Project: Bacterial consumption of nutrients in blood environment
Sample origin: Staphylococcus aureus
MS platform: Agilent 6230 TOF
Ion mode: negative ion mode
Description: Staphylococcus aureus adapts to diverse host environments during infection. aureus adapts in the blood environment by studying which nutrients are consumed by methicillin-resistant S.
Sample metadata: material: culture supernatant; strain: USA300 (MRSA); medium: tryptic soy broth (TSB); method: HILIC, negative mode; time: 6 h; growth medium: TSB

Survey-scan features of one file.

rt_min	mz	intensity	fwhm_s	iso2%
4.98	735.392	3.7e4	7	-
4.98	719.425	3.4e4	5	-
4.98	402.160	3.0e4	12	-
4.98	588.349	2.1e4	7	-
4.98	610.299	1.9e4	20	-
4.98	481.240	1.9e4	5	-
4.98	480.221	1.6e4	9	-
4.98	502.246	1.6e4	11	-
4.98	655.362	1.6e4	10	-
4.98	606.311	1.6e4	13	-
4.98	575.342	1.1e4	7	-
4.98	521.237	1.0e4	10	-
5.00	370.151	4.9e4	8	-
5.00	417.266	4.8e4	6	-
5.00	572.294	3.0e4	14	-
5.00	479.237	2.7e4	12	-
5.00	538.353	2.4e4	8	-
5.00	622.302	2.1e4	7	-
5.00	529.256	1.9e4	8	-
5.00	458.189	1.8e4	5	-
5.00	636.324	1.3e4	15	-
5.00	452.218	9.5e3	5	-
5.00	601.366	9.1e3	16	-
5.00	571.267	8.2e3	6	-
5.02	230.011	4.4e4	8	-
5.02	382.178	3.1e4	7	-
5.02	386.142	3.1e4	6	-
5.02	373.211	3.0e4	7	-
5.02	130.086	2.6e4	10	-
5.02	416.168	2.5e4	18	-
5.02	398.156	2.4e4	8	-
5.02	381.178	2.2e4	6	-
5.02	372.146	2.2e4	10	-
5.02	351.182	1.9e4	5	-
5.02	228.142	1.8e4	14	-
5.02	166.062	1.7e4	4	-
5.02	461.084	1.5e4	5	-
5.02	655.177	1.5e4	8	-
5.02	436.222	1.4e4	14	-
5.02	396.033	1.3e4	4	-
5.02	754.331	1.3e4	4	-
5.02	451.127	1.3e4	4	-
5.02	468.215	1.0e4	5	-
5.03	669.393	3.4e4	14	-
5.03	621.195	2.9e4	7	-
5.03	487.241	2.5e4	12	-
5.03	313.094	2.4e4	8	-
5.03	341.130	1.9e4	15	-
5.03	659.255	1.7e4	5	-
5.03	348.073	1.6e4	12	-
5.03	291.116	1.6e4	13	-
5.03	176.089	1.6e4	7	-
5.03	614.388	1.4e4	19	-
5.03	455.104	1.1e4	5	-
5.03	273.139	9.9e3	7	-
5.03	701.323	8.8e3	7	-
5.03	765.346	8.6e3	5	-
5.05	346.076	4.6e4	5	-
5.05	474.285	4.0e4	14	-
5.05	355.137	3.7e4	15	-
5.05	299.048	3.3e4	5	-
5.05	219.080	3.1e4	11	-
5.05	270.142	2.9e4	4	-
5.05	395.179	2.3e4	6	-
5.05	250.102	2.1e4	9	-
5.05	626.295	2.0e4	18	-
5.05	251.029	1.9e4	5	-
5.05	541.141	1.8e4	13	-
5.05	496.309	1.5e4	6	-
5.05	173.011	1.5e4	4	-
5.05	258.021	1.4e4	4	-
5.05	628.297	1.3e4	7	-
5.05	439.286	1.2e4	6	-
5.05	274.107	9.9e3	7	-
5.05	311.103	9.6e3	5	-
5.07	538.265	4.4e4	12	-
5.07	440.199	4.3e4	8	-
5.07	294.123	3.6e4	8	-
5.07	572.302	3.5e4	6	-
5.07	519.266	3.4e4	15	-
5.07	427.189	2.9e4	13	-
5.07	467.219	2.8e4	8	-
5.07	586.290	2.7e4	5	-
5.07	202.071	2.5e4	6	-
5.07	511.239	2.2e4	19	-
5.07	174.076	2.0e4	11	-
5.07	194.048	2.0e4	7	-
5.07	483.208	1.8e4	4	-
5.07	184.020	1.8e4	5	-
5.07	705.228	1.7e4	8	-
5.07	631.366	1.4e4	10	-
5.07	271.088	1.4e4	4	-
5.07	595.377	1.3e4	7	-
5.07	570.251	1.3e4	9	-
5.07	176.054	1.3e4	4	-
5.07	320.147	1.2e4	9	-
5.07	466.221	1.1e4	10	-
5.07	541.252	9.5e3	7	-
5.07	543.245	9.0e3	4	-
5.08	331.112	4.4e4	11	-
5.08	497.221	4.3e4	11	-
5.08	617.380	4.2e4	20	-
5.08	331.182	4.0e4	9	-
5.08	260.038	3.3e4	5	-
5.08	495.210	3.3e4	9	-
5.08	439.200	3.2e4	8	-
5.08	361.156	3.2e4	7	-
5.08	506.255	2.9e4	18	-
5.08	280.107	2.8e4	11	-
5.08	790.296	2.8e4	6	-
5.08	246.025	2.7e4	9	-
5.08	591.324	2.2e4	20	-
5.08	88.040	2.1e4	8	-
5.08	623.334	1.9e4	14	-
5.08	594.279	1.6e4	6	-
5.08	689.373	1.3e4	9	-
5.08	624.302	1.3e4	6	-
5.08	637.328	1.1e4	7	-
5.08	494.236	1.1e4	10	-
5.08	620.309	1.0e4	5	-
5.08	752.394	1.0e4	6	-
5.08	804.410	9.7e3	4	-
5.08	803.431	8.7e3	7	-
5.10	518.314	4.8e4	12	-
5.10	392.114	4.3e4	6	-
5.10	232.118	3.6e4	4	-
5.10	530.281	3.5e4	8	-
5.10	423.198	2.9e4	5	-
5.10	486.263	2.0e4	4	-
5.10	705.353	2.0e4	5	-
5.10	478.247	1.9e4	5	-
5.10	172.019	1.9e4	3	-
5.10	719.375	1.9e4	5	-
5.10	676.373	1.8e4	5	-
5.10	592.300	1.8e4	4	-
5.10	434.225	1.6e4	6	-
5.10	658.358	1.6e4	7	-
5.10	249.092	1.6e4	6	-
5.10	651.338	1.5e4	8	-
5.10	609.312	1.2e4	6	-
5.10	707.354	1.2e4	5	-
5.10	742.422	9.6e3	6	-
5.10	102.055	9.5e3	7	-
5.12	657.334	4.9e4	4	-
5.12	562.303	4.4e4	6	-
5.12	516.273	3.4e4	5	-
5.12	448.227	3.1e4	6	-
5.12	682.376	3.0e4	5	-
5.12	564.288	2.7e4	14	-
5.12	417.212	2.6e4	4	-
5.12	404.136	2.4e4	6	-
5.12	677.357	2.3e4	7	-
5.12	510.262	2.2e4	5	-
5.12	647.360	1.9e4	5	-
5.12	659.354	1.7e4	7	-
5.12	790.424	1.4e4	7	-
5.12	746.407	1.4e4	6	-
5.12	700.411	1.4e4	4	-
5.12	748.403	1.1e4	5	-
5.12	776.416	1.1e4	5	-
5.12	704.386	1.1e4	6	-
5.12	665.344	1.1e4	5	-
5.12	774.424	9.9e3	4	-
5.12	662.360	9.3e3	4	-
5.12	730.394	8.0e3	5	-
5.13	548.318	5.0e4	6	-
5.13	714.435	3.1e4	6	-
5.13	716.412	1.2e4	4	-
5.13	778.395	9.9e3	4	-
5.15	601.352	3.2e4	4	-
5.15	670.410	3.1e4	6	-
5.15	843.479	1.5e4	6	-
5.17	767.464	2.2e4	4	-
5.17	357.210	1.6e4	8	-
5.17	372.140	1.0e4	5	-
5.17	337.064	6.6e3	6	-
5.18	397.243	4.3e4	6	-
5.18	304.149	3.9e4	7	-
5.18	451.215	3.3e4	5	-
5.18	551.318	3.3e4	3	-
5.18	482.296	2.2e4	6	-
5.18	274.139	2.1e4	5	-
5.18	314.173	1.8e4	4	-
5.20	284.159	4.4e4	4	-
5.20	295.139	3.8e4	3	-
5.20	214.032	3.5e4	4	-
5.20	260.124	3.3e4	3	-
5.20	159.076	2.7e4	4	-
5.20	236.014	2.6e4	5	-
5.20	704.359	2.4e4	3	-
5.20	304.001	2.3e4	5	-
5.20	189.087	2.2e4	5	-
5.20	371.989	2.1e4	5	-
5.20	439.976	2.0e4	5	-
5.20	271.090	1.9e4	3	-
5.20	575.950	1.7e4	4	-
5.20	507.964	1.7e4	4	-
5.20	326.132	1.7e4	6	-
5.20	145.060	1.3e4	3	-
5.20	477.232	9.2e3	10	-
5.20	376.112	6.0e3	21	-
5.22	162.067	2.5e4	4	-
5.22	643.937	1.9e4	4	-
5.22	711.924	1.7e4	4	-
5.22	779.912	1.4e4	4	-
5.22	956.355	6.6e3	3	-
5.22	200.017	6.0e3	5	-
5.22	357.973	5.6e3	6	-
5.23	554.903	7.4e3	27	-
5.25	996.821	4.4e4	26	-
5.25	1064.808	3.8e4	25	-
5.25	690.878	3.1e4	46	-
5.25	758.866	3.1e4	46	-
5.25	826.853	2.7e4	46	-
5.25	894.840	2.5e4	41	-
5.25	1030.815	2.0e4	5	-
5.25	295.051	1.1e4	5	-
5.25	929.338	9.6e3	5	-
5.25	793.362	9.4e3	26	-
5.25	725.374	8.9e3	28	-
5.25	963.330	8.8e3	23	-
5.25	861.348	8.8e3	5	-
5.25	691.380	8.5e3	45	-
5.25	827.355	8.1e3	47	-
5.25	997.323	7.9e3	24	-
5.25	1065.312	7.5e3	5	-
5.25	623.394	6.8e3	39	-
5.27	296.084	1.1e4	4	-
5.27	386.054	7.3e3	4	-
5.27	593.217	6.9e3	5	-
5.27	1168.842	5.8e3	8	-
5.28	525.230	1.0e4	6	-
5.28	1037.997	6.5e3	60	-
5.28	726.893	6.3e3	5	-
5.28	488.123	5.7e3	8	-
5.30	456.007	4.8e4	5	-
5.30	116.071	4.3e4	5	-
5.30	591.983	3.8e4	4	-
5.30	659.969	3.6e4	5	-
5.30	727.957	3.4e4	5	-
5.30	523.995	3.2e4	5	-
5.30	795.944	2.7e4	6	-
5.30	162.074	2.6e4	5	-
5.30	863.932	2.4e4	6	-
5.30	931.918	2.0e4	6	-
5.30	255.131	1.9e4	4	-
5.30	999.907	1.6e4	6	-
5.30	794.401	1.6e4	7	-
5.30	862.388	1.5e4	6	-
5.30	726.414	1.5e4	7	-
5.30	1067.894	1.5e4	6	-
5.30	760.407	1.5e4	7	-
5.30	896.382	1.5e4	7	-
5.30	238.930	1.5e4	8	-
5.30	828.396	1.4e4	6	-
5.30	930.376	1.4e4	7	-
5.30	391.106	1.4e4	4	-
5.30	1135.881	1.4e4	6	-
5.30	459.094	1.4e4	4	-
5.30	964.370	1.4e4	7	-
5.30	1032.357	1.3e4	7	-
5.30	998.363	1.3e4	7	-
5.30	323.119	1.1e4	4	-
5.30	1100.344	1.1e4	7	-
5.30	692.420	1.1e4	6	-
5.30	658.427	1.0e4	5	-
5.30	1168.329	9.8e3	9	-
5.30	731.041	9.4e3	4	-
5.30	794.893	7.9e3	4	-
5.30	1169.877	7.8e3	5	-
5.30	1101.889	7.6e3	6	-
5.30	829.940	7.3e3	4	-
5.30	897.925	6.9e3	4	-
5.30	595.067	6.5e3	4	-
5.30	998.862	6.3e3	5	-
5.30	930.874	6.0e3	4	-
5.30	308.915	5.6e3	6	-
5.32	380.104	2.4e4	7	-
5.32	633.324	1.9e4	7	-
5.32	448.091	1.3e4	7	-
5.32	701.311	1.2e4	7	-
5.32	1066.349	1.0e4	8	-
5.32	1134.335	1.0e4	11	-
5.32	516.079	1.0e4	7	-
5.32	360.126	8.3e3	11	-
5.32	496.100	7.2e3	8	-
5.32	584.065	6.4e3	5	-
5.32	761.950	6.3e3	4	-
5.32	311.131	5.9e3	7	-
5.33	428.114	8.4e3	12	-
5.33	670.228	7.5e3	11	-
5.33	602.241	7.5e3	11	-
5.33	534.253	6.6e3	12	-
5.33	292.051	5.9e3	5	-
5.35	725.875	1.5e4	61	-
5.35	657.385	8.2e3	43	-
5.37	1132.796	3.6e4	17	-
5.37	622.890	2.5e4	50	-
5.37	962.828	2.3e4	27	-
5.37	929.837	1.0e4	44	-
5.37	759.367	1.0e4	42	-
5.37	895.343	9.4e3	42	-
5.37	1167.292	8.3e3	13	-
5.37	1133.297	7.8e3	17	-
5.38	1166.791	1.7e4	15	-
5.38	793.863	1.4e4	58	-
5.38	1099.304	7.7e3	16	-
5.38	821.845	6.6e3	23	-
5.38	923.823	6.4e3	11	-
5.38	957.818	6.1e3	12	-
5.42	1098.803	1.8e4	16	-
5.42	1031.319	7.6e3	40	-
5.45	1059.798	6.2e3	11	-
5.45	248.038	5.8e3	8	-
5.47	1025.806	7.0e3	14	-
5.47	991.820	6.1e3	24	-
5.48	685.141	1.0e4	13	-
5.48	787.852	6.5e3	22	-
5.50	617.153	2.6e4	12	10
5.52	244.129	3.0e4	16	-
5.52	1161.788	6.0e3	15	-
5.53	312.118	2.5e4	25	-
5.55	253.079	5.7e3	11	-
5.56	111.863	5.7e3	15	-
5.58	957.833	7.0e3	12	-
5.58	1161.325	6.8e3	15	-
5.58	1025.823	6.0e3	8	-
5.60	753.401	8.6e3	13	-
5.60	1021.634	7.2e3	19	-
5.60	308.915	6.5e3	14	-
5.61	855.383	9.2e3	12	-
5.61	991.358	9.1e3	13	-
5.61	719.406	8.9e3	11	-
5.61	957.364	8.6e3	14	-
5.61	240.928	6.2e3	14	-
5.63	238.028	4.5e4	11	-
5.63	295.139	3.3e4	10	-
5.63	306.017	2.0e4	10	-
5.63	374.005	1.6e4	9	-
5.63	581.525	1.4e4	11	-
5.63	781.929	1.3e4	11	-
5.63	713.942	1.3e4	10	-
5.63	849.917	1.2e4	12	-
5.63	441.993	1.1e4	11	-
5.63	917.904	1.1e4	11	-
5.63	787.394	1.1e4	11	-
5.63	645.954	9.9e3	10	-
5.63	577.967	9.8e3	10	-
5.63	220.071	9.7e3	12	-
5.63	889.376	9.1e3	14	-
5.63	509.980	9.1e3	10	-
5.63	1025.352	8.9e3	14	-
5.63	821.389	8.8e3	12	-
5.63	211.082	8.2e3	14	-
5.63	1053.879	8.1e3	11	-
5.63	1059.345	8.0e3	12	-
5.63	363.075	7.7e3	6	-
5.63	1121.867	7.6e3	11	-
5.63	1189.855	7.5e3	10	-
5.63	985.892	7.4e3	11	-
5.63	295.086	6.9e3	6	-
5.63	515.178	6.6e3	12	-
5.63	1195.319	6.4e3	15	-
5.63	251.102	6.1e3	11	-
5.63	431.063	5.9e3	8	-
5.65	102.055	1.9e4	11	-
5.65	306.918	1.7e4	81	-
5.65	923.370	9.1e3	13	-
5.65	685.414	6.9e3	13	-
5.65	447.190	6.3e3	13	-
5.66	201.980	1.9e4	11	-
5.66	148.060	8.5e3	11	-
5.66	1093.337	7.7e3	14	-
5.66	462.110	7.5e3	22	-
5.66	1127.332	6.8e3	14	-
5.66	310.095	5.7e3	13	-
5.68	258.144	2.5e4	23	-
5.68	326.132	1.9e4	22	-
5.68	394.120	1.3e4	22	-
5.68	855.851	6.3e3	8	-
5.73	855.834	8.1e3	26	-
5.73	1093.793	6.2e3	23	-
5.75	889.830	8.9e3	46	-
5.75	923.820	8.7e3	22	-
5.75	719.860	8.4e3	77	-
5.75	1195.778	6.0e3	18	-
5.76	216.933	1.9e4	14	-
5.76	753.853	8.2e3	72	-
5.76	1059.798	6.7e3	19	-
5.76	1161.781	6.7e3	15	-
5.78	821.840	8.6e3	48	-
5.78	1025.803	8.1e3	19	-
5.78	136.863	7.2e3	27	-
5.80	218.934	1.5e4	11	-
5.80	461.151	7.8e3	17	-
5.83	957.815	7.9e3	18	-
5.83	986.794	6.6e3	62	-
5.85	787.847	8.4e3	51	-
5.90	620.972	6.4e3	12	-
5.90	756.948	5.7e3	17	-
